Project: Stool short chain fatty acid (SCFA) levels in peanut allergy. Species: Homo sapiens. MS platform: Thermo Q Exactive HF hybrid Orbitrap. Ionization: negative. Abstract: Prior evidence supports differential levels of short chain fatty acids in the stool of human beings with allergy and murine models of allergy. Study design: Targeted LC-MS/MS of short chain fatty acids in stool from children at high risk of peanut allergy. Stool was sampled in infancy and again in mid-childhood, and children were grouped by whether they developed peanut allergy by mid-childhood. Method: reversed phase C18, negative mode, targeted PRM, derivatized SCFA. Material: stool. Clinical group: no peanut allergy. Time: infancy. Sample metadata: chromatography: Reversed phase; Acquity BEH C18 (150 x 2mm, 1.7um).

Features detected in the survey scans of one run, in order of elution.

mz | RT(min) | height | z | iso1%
180.8992 | 9.28 | 2.4e4 | - | -
246.8865 | 9.28 | 2.3e4 | - | -
181.9315 | 9.28 | 1.6e4 | - | -
283.9138 | 9.28 | 1.4e4 | - | -
232.9320 | 9.29 | 1.8e4 | - | -
228.9030 | 9.29 | 1.2e4 | - | -
346.0470 | 9.30 | 2.2e4 | - | -
168.0297 | 9.30 | 1.9e4 | - | -
320.8869 | 9.30 | 1.6e4 | - | -
229.9374 | 9.30 | 1.5e4 | - | -
173.0814 | 9.30 | 1.4e4 | - | -
229.8744 | 9.30 | 1.3e4 | - | -
241.8827 | 9.30 | 1.2e4 | - | -
279.9551 | 9.30 | 1.2e4 | - | -
363.8701 | 9.30 | 6.4e3 | - | -
343.0431 | 9.30 | 1.6e4 | - | -
305.9182 | 9.30 | 1.3e4 | - | -
447.1884 | 9.30 | 1.1e4 | - | -
438.8749 | 9.30 | 7.9e3 | - | -
193.9264 | 9.30 | 7.3e3 | - | -
200.9330 | 9.30 | 7.2e3 | - | -
197.0757 | 9.31 | 2.2e4 | - | -
244.9857 | 9.31 | 1.4e4 | - | -
292.9095 | 9.31 | 1.1e4 | - | -
296.8908 | 9.31 | 1.0e4 | - | -
191.9287 | 9.31 | 6.4e3 | - | -
274.9609 | 9.31 | 6.4e3 | - | -
420.8421 | 9.31 | 2.5e4 | - | -
297.9014 | 9.31 | 2.1e4 | - | -
307.8911 | 9.31 | 1.6e4 | - | -
367.9073 | 9.31 | 1.3e4 | - | -
273.9190 | 9.31 | 1.0e4 | - | -
429.8605 | 9.31 | 9.5e3 | - | -
375.8445 | 9.31 | 9.3e3 | - | -
204.9665 | 9.31 | 9.1e3 | - | -
366.9314 | 9.31 | 7.9e3 | - | -
272.0813 | 9.31 | 6.9e3 | - | -
367.9670 | 9.31 | 5.1e3 | - | -
375.8787 | 9.31 | 2.2e4 | - | -
255.9512 | 9.31 | 1.2e4 | - | -
